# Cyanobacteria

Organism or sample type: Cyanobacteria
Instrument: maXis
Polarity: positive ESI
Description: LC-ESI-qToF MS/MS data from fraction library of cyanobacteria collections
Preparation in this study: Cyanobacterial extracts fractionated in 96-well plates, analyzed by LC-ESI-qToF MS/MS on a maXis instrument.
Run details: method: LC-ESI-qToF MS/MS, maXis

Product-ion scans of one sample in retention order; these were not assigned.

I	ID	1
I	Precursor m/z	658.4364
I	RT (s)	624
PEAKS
658.4274 100; 246.1500 18; 228.1390 16; 274.1409 13;
486.2775 12; 314.1492 10; 252.8769 10; 247.1335 9;
315.1469 8; 538.3882 8; 598.4037 7; 599.4048 6;
293.1530 6; 292.1488 6
END

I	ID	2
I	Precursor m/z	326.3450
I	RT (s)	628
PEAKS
326.3430 100; 261.8942 14; 285.3026 13; 233.9025 10;
215.8870 9; 183.1000 9; 284.2962 9; 263.8950 8;
270.3160 8; 158.9650 8; 268.3138 7
END

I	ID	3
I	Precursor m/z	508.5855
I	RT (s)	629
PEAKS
508.5805 100; 256.2984 10; 493.5548 9; 226.9478 9;
341.8294 8; 506.5254 7; 270.3215 6; 319.7831 6;
406.4055 6; 410.4963 6; 320.8660 6; 464.3697 6;
456.5072 5; 294.7934 5
END

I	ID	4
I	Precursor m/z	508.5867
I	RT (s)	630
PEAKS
508.5835 100; 153.0976 8; 489.8025 7; 226.9503 7;
471.7923 7; 143.1600 7; 256.3195 7; 506.5689 6;
334.2539 6; 256.2579 6; 493.5465 6; 255.2846 6;
284.2977 5; 506.3477 5
END

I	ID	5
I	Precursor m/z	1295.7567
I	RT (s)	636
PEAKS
1295.7422 100; 1263.7415 34; 259.1681 28; 1262.7473 24;
765.3702 24; 837.4459 23; 1230.7518 21; 1229.7557 19;
1026.6033 19; 1042.5818 17; 617.2950 17; 1264.7412 17;
821.4359 17; 1231.7542 14
END

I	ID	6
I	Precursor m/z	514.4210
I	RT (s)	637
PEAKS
511.3061 100; 514.4153 82; 511.8095 81; 473.0893 51;
457.7480 50; 172.1113 47; 185.0868 46; 512.3188 45;
158.9646 44; 269.8313 44; 391.2724 43; 471.7937 41;
243.9302 40; 219.1798 37
END

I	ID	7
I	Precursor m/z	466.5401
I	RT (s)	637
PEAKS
466.5342 100; 242.2838 2; 296.8353 1; 463.3082 1;
128.1506 1; 219.9370 1; 214.2550 1; 223.1192 1;
392.2502 1; 425.0531 1; 149.0606 1; 212.0197 1;
345.1843 1; 212.2342 1
END

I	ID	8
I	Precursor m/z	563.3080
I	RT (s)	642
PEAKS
362.9279 100; 226.9509 82; 430.9142 68; 158.9652 33;
294.9359 31; 535.2720 28; 435.2554 27; 475.2430 26;
508.2737 25; 559.3867 24; 183.2096 22; 561.5201 21;
447.2208 20; 561.4427 19
END

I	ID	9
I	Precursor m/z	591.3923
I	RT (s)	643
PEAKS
591.3853 100; 503.2321 14; 524.8276 13; 320.8631 13;
184.8869 12; 589.4243 11; 286.3108 9; 388.8633 9;
263.1217 8; 479.2712 8; 211.0679 8; 273.2646 8;
282.2770 8; 253.8772 8
END

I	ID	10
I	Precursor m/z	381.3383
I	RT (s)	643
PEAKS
243.9389 100; 226.9488 94; 347.7998 84; 379.0227 76;
106.9161 61; 167.0676 59; 158.9566 57; 252.8789 56;
254.0164 51; 362.3318 51; 341.3624 46
END

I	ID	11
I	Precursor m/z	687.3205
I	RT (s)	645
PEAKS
687.3165 100; 685.4403 43; 642.2831 26; 509.1922 18;
543.2294 15; 527.2025 15; 542.2253 14; 226.9490 13;
541.2181 12; 643.2859 12; 599.2634 10; 528.2092 9;
641.2609 9; 600.2709 8
END

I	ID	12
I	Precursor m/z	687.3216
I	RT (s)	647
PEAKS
687.3185 100; 527.2031 27; 642.2808 22; 685.4367 20;
643.2835 20; 509.1940 16; 226.9483 13; 542.2299 13;
541.2215 9; 235.1277 8; 609.2451 8; 514.2350 7;
502.2191 7; 515.2645 7
END

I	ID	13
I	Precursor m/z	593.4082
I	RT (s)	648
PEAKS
593.4008 100; 591.3863 76; 226.9466 12; 456.8367 12;
482.7584 12; 388.8523 12; 195.0708 10; 591.4855 9;
184.8860 9; 533.3917 9; 213.0728 8; 252.8761 8;
524.8213 8; 320.8619 7
END

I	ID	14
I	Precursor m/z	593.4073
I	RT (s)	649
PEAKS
593.4011 100; 591.3875 31; 235.1320 9; 388.8504 8;
226.9532 8; 456.8422 7; 524.8317 7; 252.8732 5;
213.0764 5; 319.2267 5; 555.4647 5; 294.9391 4;
277.1973 4; 211.2672 3
END

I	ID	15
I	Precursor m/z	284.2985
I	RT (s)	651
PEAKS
284.2947 100; 233.9196 2; 156.1711 2; 269.1151 2;
282.2725 2; 109.1005 2; 212.8785 1; 243.2496 1;
242.1551 1; 197.9506 1; 274.6943 1; 73.0195 1;
243.8836 1; 148.9344 1
END

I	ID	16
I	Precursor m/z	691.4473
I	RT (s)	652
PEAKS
691.4398 100; 251.0897 37; 205.0882 20; 233.0797 15;
688.4656 13; 631.4096 12; 459.2762 11; 689.4776 11;
519.2917 8; 226.9504 8; 189.0941 8; 662.4094 8;
432.2404 7; 303.2344 7
END

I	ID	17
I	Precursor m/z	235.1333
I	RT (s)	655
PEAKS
235.1307 100; 151.1115 9; 135.0538 7; 208.0683 7;
233.1686 7; 187.8945 6; 92.0574 6; 165.1643 5;
122.0604 5
END

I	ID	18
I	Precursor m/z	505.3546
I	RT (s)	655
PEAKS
505.3543 100; 256.2997 44; 184.8875 40; 252.8668 33;
468.3222 26; 270.3281 24; 498.2777 23; 158.9669 18;
342.1410 18; 388.8513 18; 230.9825 17; 239.1019 16;
226.9500 16; 320.8684 16
END

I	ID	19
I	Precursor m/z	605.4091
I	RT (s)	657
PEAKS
605.4040 100; 603.4028 12; 226.9540 7; 179.0678 6;
404.9267 5; 158.9644 4; 473.8271 4; 363.1335 4;
308.9110 4; 230.0616 4; 494.2854 4; 507.7964 3;
198.0803 3; 296.2336 3
END

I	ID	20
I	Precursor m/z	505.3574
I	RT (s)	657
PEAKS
184.8892 100; 388.8588 93; 248.1361 90; 502.3411 84;
503.3313 81; 321.6684 77; 270.3093 74; 320.8708 72;
278.1070 68; 503.4012 61; 185.8898 59; 243.1296 58;
256.3086 57; 372.3508 54
END

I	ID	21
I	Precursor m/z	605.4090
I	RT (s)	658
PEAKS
605.4031 100; 603.4149 5; 493.2814 4; 494.2792 3;
225.0727 3; 381.1527 2; 226.9537 2; 179.0712 2;
336.9243 2; 363.1415 2; 321.1300 1; 601.5462 1;
545.3771 1; 430.9543 1
END

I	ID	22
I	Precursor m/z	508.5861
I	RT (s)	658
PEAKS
508.5809 100; 506.5683 8; 226.9514 5; 395.2310 4;
492.5395 4; 373.2142 4; 284.2915 4; 505.0760 4;
284.3442 3; 170.2002 3; 249.0579 3; 442.2868 3;
491.7946 3; 242.2823 3
END

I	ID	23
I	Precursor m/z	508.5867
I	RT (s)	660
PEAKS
256.2611 100; 506.5559 92; 306.8913 90; 226.9475 81;
280.8699 65; 376.8782 65; 505.3643 62; 144.9387 57;
248.7177 56; 284.2933 55; 453.7690 55; 504.8591 55;
492.5432 53; 227.9545 52
END

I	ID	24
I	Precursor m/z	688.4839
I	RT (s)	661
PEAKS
685.4313 100; 686.4410 92; 628.4494 73; 244.1319 58;
251.0912 54; 290.1383 47; 308.1484 36; 233.0767 35;
226.9502 27; 205.0851 27; 519.2875 23; 516.3296 23;
629.4541 21; 280.1505 20
END

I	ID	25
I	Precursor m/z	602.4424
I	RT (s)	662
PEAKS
225.0755 100; 433.2526 79; 207.0651 61; 545.3816 53;
161.0579 46; 179.0695 45; 381.1498 30; 189.0562 27;
321.1306 24; 493.2759 23; 133.0644 19; 602.4376 18;
253.1463 15; 299.1405 15
END

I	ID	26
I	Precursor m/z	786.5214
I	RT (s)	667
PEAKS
786.5128 100; 226.9525 49; 726.4840 35; 328.1528 22;
346.1620 21; 674.3989 21; 318.1713 16; 666.4622 15;
430.9048 14; 615.3754 14; 347.1680 13; 515.8950 12;
783.5403 12; 282.1486 12
END

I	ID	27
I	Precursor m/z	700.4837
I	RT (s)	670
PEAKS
700.4749 100; 226.9522 33; 320.1515 20; 430.9146 20;
362.9271 20; 640.4557 15; 528.3301 15; 274.1432 14;
529.3320 14; 158.9634 11; 292.1501 8; 256.1342 8;
431.9113 8; 498.8969 7
END

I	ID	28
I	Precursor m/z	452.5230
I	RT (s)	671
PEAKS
452.5198 100; 207.9741 12; 340.3697 10; 345.9443 10;
450.7458 10; 305.1583 9; 337.8627 9; 450.2050 8;
264.3087 8; 372.0472 8; 214.2493 8; 385.1714 8;
256.3035 8; 370.8196 7
END

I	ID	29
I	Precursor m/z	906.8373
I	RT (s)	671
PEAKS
226.9509 100; 362.9265 21; 770.8600 20; 566.8842 19;
363.9340 19; 498.9008 13; 430.8953 11; 702.8601 11;
634.8888 10; 499.9184 10; 462.7150 9; 257.1677 9;
90.9743 9; 216.9408 8
END

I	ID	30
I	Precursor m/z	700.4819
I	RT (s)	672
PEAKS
700.4758 100; 430.9141 19; 226.9515 14; 528.3296 8;
498.9016 8; 362.9242 6; 320.1481 6; 416.2028 5;
640.4547 5; 158.9635 4; 529.3265 4; 588.3525 4;
431.9195 4; 566.8824 4
END

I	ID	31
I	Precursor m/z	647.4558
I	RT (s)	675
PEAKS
647.4483 100; 535.3239 6; 362.9301 6; 226.9505 5;
405.1957 4; 294.9309 3; 379.9184 3; 423.1944 3;
645.5056 3; 235.1183 3; 515.8875 3; 374.8831 3;
430.9190 3; 645.5746 3
END

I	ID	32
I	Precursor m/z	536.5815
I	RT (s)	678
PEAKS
536.5750 100; 520.6039 13; 520.5732 12; 284.2922 11;
469.8057 10; 490.8646 10; 520.5403 9; 355.0805 9;
308.3406 8; 158.9647 7; 336.9407 7; 534.5840 7;
260.8832 7; 285.3053 7
END

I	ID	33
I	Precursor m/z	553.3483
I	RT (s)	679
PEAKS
497.2784 100; 498.2826 29; 441.2148 13; 499.2857 9
END

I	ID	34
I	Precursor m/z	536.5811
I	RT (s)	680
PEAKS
536.5745 100; 520.5782 13; 284.2924 10; 226.9512 10;
265.7955 9; 465.7803 9; 533.3766 8; 285.3114 7;
534.3777 7; 232.1336 7; 534.8363 7; 133.0868 7;
198.9716 7; 420.8015 7
END

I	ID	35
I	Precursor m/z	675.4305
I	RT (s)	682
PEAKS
675.4242 100; 129.0559 12; 146.1174 11; 226.9558 8;
453.8515 6; 673.5964 6; 169.1994 6; 247.8971 5;
310.9177 5; 510.1566 5; 673.4789 5; 562.3944 5;
654.4393 5; 200.9585 5
END

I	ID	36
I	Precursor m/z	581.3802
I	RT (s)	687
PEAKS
581.3743 100; 447.8979 12; 579.5915 10; 226.9506 9;
492.5518 9; 146.1205 7; 537.5768 7; 238.9025 6;
282.3222 6; 579.3364 6; 547.3654 6; 285.2922 5;
534.8604 5; 128.9500 5
END

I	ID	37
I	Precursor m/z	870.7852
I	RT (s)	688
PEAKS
226.9540 100; 430.9119 46; 362.9282 32; 566.8895 29;
158.9641 22; 498.9019 18; 294.9380 14; 839.8331 13;
290.1672 11; 528.8795 11; 443.2431 11; 427.1874 11;
361.1449 10; 535.2609 9
END

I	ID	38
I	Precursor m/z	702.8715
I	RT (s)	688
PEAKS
430.9151 100; 226.9520 100; 362.9258 56; 498.9033 43;
566.8867 37; 700.4763 24; 158.9649 20; 431.9133 16;
294.9385 11; 699.5508 8; 499.9028 8; 146.1177 8;
312.2246 8; 242.2982 7
END

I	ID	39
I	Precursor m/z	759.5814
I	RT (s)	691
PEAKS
647.4479 100; 226.9510 74; 535.3229 53; 648.4529 30;
698.5413 29; 281.7923 28; 212.9103 27; 190.9184 26;
475.3037 24; 495.5886 23; 232.0695 22; 294.9287 22;
253.0533 22; 284.8174 22
END

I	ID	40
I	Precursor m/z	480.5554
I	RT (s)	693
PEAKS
480.5484 100; 477.4853 5; 226.9559 4; 478.5360 3;
255.2842 3; 360.3954 3; 226.2548 3; 280.3077 3;
413.1483 2; 441.3917 2; 206.0578 2; 256.3001 2;
435.3660 2; 438.5159 2
END

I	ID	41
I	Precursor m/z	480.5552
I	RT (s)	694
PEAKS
480.5500 100; 478.5205 3; 226.9533 3; 478.4890 2;
326.8717 2; 178.9435 2; 372.7610 2; 271.3208 2;
413.2701 2; 122.1001 2; 443.3051 2; 395.7658 2;
228.2693 2; 158.9721 2
END

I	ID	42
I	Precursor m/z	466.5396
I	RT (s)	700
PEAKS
466.5339 100; 464.5215 10; 158.9606 10; 226.9555 7;
463.3654 6; 464.3752 6; 185.8948 6; 297.0623 6;
362.9267 6; 388.1649 6; 464.2955 6; 242.2877 6
END

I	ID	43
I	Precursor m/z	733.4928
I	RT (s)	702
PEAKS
733.4844 100; 226.9498 57; 430.9162 24; 362.9286 17;
235.0950 15; 279.0868 13; 158.9639 12; 509.2290 11;
261.0804 10; 621.3515 9; 498.9062 8; 673.4785 7;
671.6317 7; 731.5325 7
END

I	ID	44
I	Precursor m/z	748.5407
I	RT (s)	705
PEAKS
748.5326 100; 746.8455 52; 709.3835 35; 226.9532 29;
158.9630 17; 447.9014 15; 746.5544 15; 745.5571 14;
430.9194 13; 200.0950 12; 711.3919 11; 330.1548 11;
494.5613 11; 362.9249 11
END

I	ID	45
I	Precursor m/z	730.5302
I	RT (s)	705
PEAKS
279.0865 100; 226.9521 85; 673.4653 66; 561.3427 66;
158.9653 57; 618.3955 40; 297.0935 40; 235.0963 38;
207.1007 35; 362.9367 33; 430.9141 33; 621.3629 32;
233.0761 32; 505.2812 31
END

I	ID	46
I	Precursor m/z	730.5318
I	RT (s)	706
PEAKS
730.5218 100; 279.0873 66; 561.3398 58; 673.4668 55;
362.9242 41; 235.0989 39; 621.3622 32; 430.9157 31;
261.0748 26; 233.0880 26; 674.4624 24; 449.2170 23;
728.4987 20; 618.3878 20
END

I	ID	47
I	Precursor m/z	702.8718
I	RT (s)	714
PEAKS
226.9511 100; 158.9650 56; 430.9170 47; 362.9293 27;
591.3893 17; 498.9011 16; 566.8915 11; 494.5575 7;
221.1206 7; 592.3919 6; 634.8707 6; 461.8421 6;
149.0492 5; 428.9251 5
END

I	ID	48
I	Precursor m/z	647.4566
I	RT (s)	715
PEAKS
647.4482 100; 535.3215 4; 536.3256 2; 423.1955 2;
226.9513 1; 362.9240 1; 424.2050 1; 591.3864 1;
430.9081 1; 498.8975 1; 645.4962 1; 294.9409 1;
405.1827 1; 644.4348 1
END

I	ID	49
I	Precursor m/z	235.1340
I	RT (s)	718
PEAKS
210.8993 100; 233.0742 46; 193.1331 44; 233.1639 44;
72.9124 42; 135.0511 42; 204.1393 39; 108.8865 38;
220.8979 38
END

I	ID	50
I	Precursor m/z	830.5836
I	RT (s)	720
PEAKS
830.5772 100; 828.5589 28; 226.9564 22; 770.5490 21;
316.1571 18; 334.1653 18; 288.1573 17; 216.9200 12;
538.3681 12; 400.2488 11; 692.8447 11; 656.4141 11;
277.1049 10; 306.1730 10
END

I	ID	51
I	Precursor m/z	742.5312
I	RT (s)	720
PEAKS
742.5203 100; 251.0905 49; 630.4038 38; 205.0862 31;
575.3542 30; 226.9515 24; 158.9630 23; 687.4778 22;
233.0821 21; 317.1746 20; 269.1033 19; 288.1260 19;
518.2675 17; 362.9255 17
END

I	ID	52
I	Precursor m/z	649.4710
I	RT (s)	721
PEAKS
649.4644 100; 647.4479 50; 213.0750 27; 535.3169 18;
477.3127 16; 177.0590 14; 536.3267 12; 362.9204 11;
158.9709 11; 537.3345 10; 589.4412 10; 195.0670 10;
365.1965 9; 167.0689 8
END

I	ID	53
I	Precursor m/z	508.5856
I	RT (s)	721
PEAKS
508.5817 100; 226.9486 11; 506.5357 8; 505.5120 7;
229.1895 7; 468.9517 6; 282.2474 5; 257.2696 5;
318.7828 5; 255.2431 5; 392.8965 5; 185.8894 5;
425.9411 5; 493.4164 5
END

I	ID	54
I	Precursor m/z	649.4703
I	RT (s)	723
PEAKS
647.4473 100; 649.4644 80; 589.4485 19; 226.9511 15;
213.0753 14; 535.3336 12; 362.9338 11; 536.3311 11;
423.1996 9; 590.4465 9; 645.4904 9; 647.5270 9;
647.3744 8; 158.9653 8
END

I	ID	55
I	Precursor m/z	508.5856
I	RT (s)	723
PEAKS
508.5813 100; 362.9310 6; 506.5262 5; 441.2879 4;
158.9546 4; 226.9495 4; 172.1639 4; 256.3033 4;
371.1644 4; 270.3152 4; 271.9672 3; 503.3428 3;
505.8180 3; 506.5597 3
END

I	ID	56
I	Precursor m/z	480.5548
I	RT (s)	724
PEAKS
480.5509 100; 478.5341 8; 256.2699 4; 441.2298 4;
226.9555 3; 336.3352 3; 475.3487 3; 242.9278 3;
444.7948 3; 439.1794 3; 107.9688 3; 229.2350 3;
451.8493 3; 258.2733 2
END

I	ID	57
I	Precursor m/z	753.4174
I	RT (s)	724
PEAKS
709.3807 100; 711.3804 67; 710.3854 57; 712.3849 27;
713.3843 11; 695.3522 5; 653.3229 5; 226.9496 5;
749.5123 5; 694.3486 4
END

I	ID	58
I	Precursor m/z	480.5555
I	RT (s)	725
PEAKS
480.5507 100; 243.9485 5; 226.9525 4; 470.5050 3;
276.9426 3; 478.5308 3; 310.2975 2; 112.1108 2;
216.9249 2; 348.2542 2; 371.1569 2; 478.3318 2;
242.2395 2; 256.3006 2
END

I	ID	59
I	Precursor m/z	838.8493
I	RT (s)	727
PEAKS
226.9530 100; 566.8892 33; 430.9192 30; 158.9641 30;
362.9282 20; 702.8618 20; 634.8775 19; 835.5347 13;
294.9437 11; 498.9022 11; 835.5568 10; 129.9895 10;
770.8513 10; 566.9504 7
END

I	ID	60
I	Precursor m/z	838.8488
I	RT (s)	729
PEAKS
226.9525 100; 702.8638 46; 566.8917 33; 362.9294 31;
430.9124 30; 634.8693 19; 294.9416 15; 158.9653 14;
782.5590 12; 431.9163 11; 228.9610 10; 364.1796 10;
207.0968 9; 494.5665 9
END

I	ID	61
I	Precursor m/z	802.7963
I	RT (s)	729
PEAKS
226.9528 100; 158.9645 24; 362.9277 22; 430.9126 19;
702.8698 15; 498.9069 13; 566.8904 12; 216.9380 11;
304.2066 10; 242.9213 10; 227.9609 10; 208.0546 9;
219.1098 9; 494.5704 9
END

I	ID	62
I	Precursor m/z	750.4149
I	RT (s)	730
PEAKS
709.3804 100; 710.3837 57; 711.3809 46; 712.3823 17;
747.5016 10; 748.5077 8
END

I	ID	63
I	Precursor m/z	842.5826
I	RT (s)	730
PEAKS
842.5727 100; 226.9505 57; 566.8903 36; 346.1646 33;
430.9150 28; 362.9229 26; 782.5582 22; 671.4308 19;
158.9629 19; 242.9240 19; 783.5479 19; 702.8661 17;
318.1695 16; 328.1563 15
END

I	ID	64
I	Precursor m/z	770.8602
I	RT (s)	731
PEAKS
226.9502 100; 498.9022 40; 430.9129 33; 158.9633 26;
566.8860 22; 634.8827 20; 473.0719 14; 345.1575 11;
362.9282 9; 418.0207 9; 417.0142 7; 499.9096 7;
294.9304 7; 147.1187 7
END

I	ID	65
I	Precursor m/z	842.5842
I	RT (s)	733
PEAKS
842.5788 100; 346.1654 34; 226.9532 30; 782.5482 20;
702.8672 18; 670.4282 15; 300.1604 13; 279.0871 12;
566.8928 12; 364.1761 11; 318.1689 11; 362.9276 10;
770.8425 10; 558.3176 9
END

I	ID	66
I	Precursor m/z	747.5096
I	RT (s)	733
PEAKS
709.3809 100; 710.3853 44; 711.3834 22; 747.4994 20;
251.0910 10; 744.5358 8; 745.5437 8; 693.3514 6
END

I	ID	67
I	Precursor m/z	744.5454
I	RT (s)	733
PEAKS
744.5392 100; 709.3810 60; 251.0918 43; 572.3984 24;
684.5188 20; 205.0914 19; 226.9550 17; 687.4752 17;
223.1007 12; 575.3483 12; 742.5216 11; 233.0810 11;
252.0953 11; 262.1371 11
END

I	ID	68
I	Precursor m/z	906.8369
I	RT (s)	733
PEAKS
226.9516 100; 634.8821 40; 770.8512 35; 362.9290 29;
702.8611 22; 566.8837 17; 842.5753 16; 498.9075 15;
906.8272 15; 771.8592 13; 249.1541 13; 227.9577 13;
838.8287 13; 174.1206 12
END

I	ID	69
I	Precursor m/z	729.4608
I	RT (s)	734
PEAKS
685.4362 100; 686.4393 83; 687.4455 29; 661.4655 8
END

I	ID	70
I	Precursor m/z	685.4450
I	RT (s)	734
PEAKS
685.4389 100
END

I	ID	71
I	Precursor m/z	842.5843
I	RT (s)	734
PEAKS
842.5781 100; 226.9526 38; 346.1682 35; 782.5571 31;
328.1558 18; 347.1721 14; 730.4556 14; 784.5554 14;
430.9163 13; 254.1541 12; 568.8806 11; 634.8735 10;
273.1527 10; 272.1692 10
END

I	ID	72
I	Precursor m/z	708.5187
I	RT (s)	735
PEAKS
708.5115 100; 495.2671 92; 663.4510 90; 439.1996 79;
551.3271 57; 496.2698 49; 664.4560 46; 552.3349 26;
497.2762 25; 705.4863 18; 705.4283 15; 607.3910 14;
704.4292 14; 665.4559 11
END

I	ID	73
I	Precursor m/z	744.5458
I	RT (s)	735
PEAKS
251.0928 100; 744.5398 72; 709.3815 46; 233.0833 33;
205.0850 26; 269.0979 17; 685.4456 15; 575.3531 15;
226.9587 14; 403.2061 13; 635.3833 12; 632.4172 12;
159.0854 11; 371.1534 11
END

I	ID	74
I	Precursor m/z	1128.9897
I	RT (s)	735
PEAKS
466.5362 100; 467.5385 41; 468.5387 7; 498.8960 7;
158.9639 6; 226.9529 6; 1008.8845 5; 430.9199 5
END

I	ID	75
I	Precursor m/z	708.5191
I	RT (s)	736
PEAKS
708.5125 100; 663.4572 77; 664.4595 28; 495.2693 26;
551.3315 20; 496.2726 14; 607.3912 11; 439.2057 9;
665.4634 8; 552.3317 8; 608.4021 6; 226.9529 5;
705.4272 4; 705.5032 3
END

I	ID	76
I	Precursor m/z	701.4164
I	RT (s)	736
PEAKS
701.4133 100; 226.9522 66; 430.9146 64; 158.9651 48;
566.8907 21; 362.9284 17; 498.9059 14; 294.9386 13;
686.4407 9; 620.4191 8; 362.1542 8; 634.8724 8;
635.9278 8; 426.8676 8
END

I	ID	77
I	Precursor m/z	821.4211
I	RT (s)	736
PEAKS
685.4362 100; 686.4376 50; 687.4401 15; 226.9522 12;
430.9171 11; 688.4483 11; 162.1279 10; 157.0970 10;
158.9662 9; 161.1082 9; 160.1343 7; 683.2285 7;
819.6189 7; 488.8180 6
END

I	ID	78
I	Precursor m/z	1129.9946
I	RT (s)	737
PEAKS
466.5352 100; 467.5373 75; 226.9537 14; 1129.9838 11;
685.4277 7; 468.5396 7; 683.9981 6; 447.8824 6;
996.2977 6; 663.4549 6; 688.4768 5; 301.2360 5;
467.7949 5; 463.8442 5
END

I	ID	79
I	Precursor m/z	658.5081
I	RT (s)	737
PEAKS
658.5052 100; 225.0764 31; 656.4897 22; 495.2605 18;
601.4473 16; 207.0654 15; 607.3951 14; 546.3683 12;
489.3189 9; 189.0571 8; 439.2045 8; 490.3235 7;
549.3402 7; 547.3788 6
END

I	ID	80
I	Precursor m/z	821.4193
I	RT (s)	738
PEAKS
685.4361 100; 686.4363 49; 226.9542 15; 687.4432 8;
163.1249 8; 161.1067 8; 164.1456 6; 688.4457 6;
363.9347 6; 558.8437 5; 243.9530 5; 162.1019 5;
756.5370 5; 780.5245 5
END

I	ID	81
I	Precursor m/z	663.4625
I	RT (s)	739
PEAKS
661.4650 100; 663.4569 44; 495.2657 16; 225.0760 13;
607.3915 13; 496.2665 6; 439.2019 6; 226.9493 5;
430.9127 5; 608.3897 5; 659.5030 4; 551.3278 4;
660.5162 4
END

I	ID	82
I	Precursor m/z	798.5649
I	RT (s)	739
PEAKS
136.1120 100; 226.9502 27; 362.9260 21; 430.9108 13;
158.9663 13; 137.1100 12; 138.1091 10; 490.8902 10;
634.8879 10; 566.8673 9; 685.4404 9; 498.8974 9;
225.0798 8; 149.0998 8
END

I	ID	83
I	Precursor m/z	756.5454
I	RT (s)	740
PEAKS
756.5371 100; 685.4350 36; 320.1507 30; 686.4383 29;
584.3907 16; 696.5121 13; 256.1329 11; 274.1424 10;
687.4433 10; 644.4106 10; 228.1362 9; 712.3909 8;
246.1489 8; 697.5169 7
END

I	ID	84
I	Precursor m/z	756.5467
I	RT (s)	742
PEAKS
756.5375 100; 320.1483 20; 584.3880 14; 644.4136 13;
686.4344 12; 696.5209 12; 685.4321 9; 697.5229 8;
472.2675 8; 256.1335 7; 712.3811 6; 645.4148 6;
321.1532 5; 532.2861 5
END

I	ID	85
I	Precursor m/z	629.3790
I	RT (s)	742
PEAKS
629.3728 100; 226.9520 23; 521.5760 12; 625.6438 12;
158.9664 10; 333.1740 10; 341.2107 10; 337.1639 9;
530.5462 9; 245.0478 9; 325.1577 8; 627.5764 8;
362.9225 8; 308.2881 7
END

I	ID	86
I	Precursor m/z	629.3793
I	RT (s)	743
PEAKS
629.3759 100; 226.9532 13; 430.9179 10; 498.9014 10;
362.9288 7; 624.6368 5; 359.2093 5; 531.5312 4;
294.9378 4; 490.8807 4; 158.9614 3; 626.6385 3;
597.9539 3; 244.9484 2
END

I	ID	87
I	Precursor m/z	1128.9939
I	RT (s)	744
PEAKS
466.5329 100; 467.5400 45; 226.9515 18; 468.5408 17;
362.9272 12; 991.8183 10; 634.8927 8; 702.8629 7;
770.8635 7; 1126.7521 7; 431.9643 7; 1042.5204 7;
1060.8083 7; 923.8127 6
END

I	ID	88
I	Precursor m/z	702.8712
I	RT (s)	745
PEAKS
430.9142 100; 226.9510 76; 566.8871 25; 498.9026 20;
362.9242 17; 158.9640 12; 431.9133 8; 634.8738 8;
294.9390 5; 363.9338 5; 700.6125 5; 567.8817 4
END

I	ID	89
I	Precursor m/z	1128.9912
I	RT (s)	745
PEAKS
466.5359 100; 467.5375 57; 430.9246 20; 1128.9830 18;
1092.7521 17; 226.9498 16; 468.5420 14; 294.9426 13;
362.9250 12; 522.6167 12; 447.9036 12; 244.9384 11;
1126.8250 10; 472.5007 9
END

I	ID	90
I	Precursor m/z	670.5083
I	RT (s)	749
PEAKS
670.5054 100; 226.9522 31; 362.9270 18; 430.9138 14;
558.3815 12; 158.9633 11; 446.2502 10; 294.9426 9;
334.1277 6; 566.8892 6; 498.9003 5; 352.9027 4;
634.8811 4; 668.6586 4
END

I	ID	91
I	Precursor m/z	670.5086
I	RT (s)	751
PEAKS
670.5087 100; 558.3804 28; 226.9533 25; 559.3881 17;
334.1270 13; 428.2453 12; 446.2578 12; 362.9351 9;
158.9686 9; 430.9159 9; 566.9005 7; 431.9145 7;
501.0153 5; 219.0999 5
END

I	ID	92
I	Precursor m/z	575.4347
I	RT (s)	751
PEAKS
575.4343 100; 226.9542 8; 351.1816 7; 463.3131 5;
158.9614 4; 573.5948 4; 321.2929 4; 464.3166 4;
184.8968 3; 391.8717 3; 430.9127 3; 572.3474 3;
573.3287 3; 573.4233 3
END
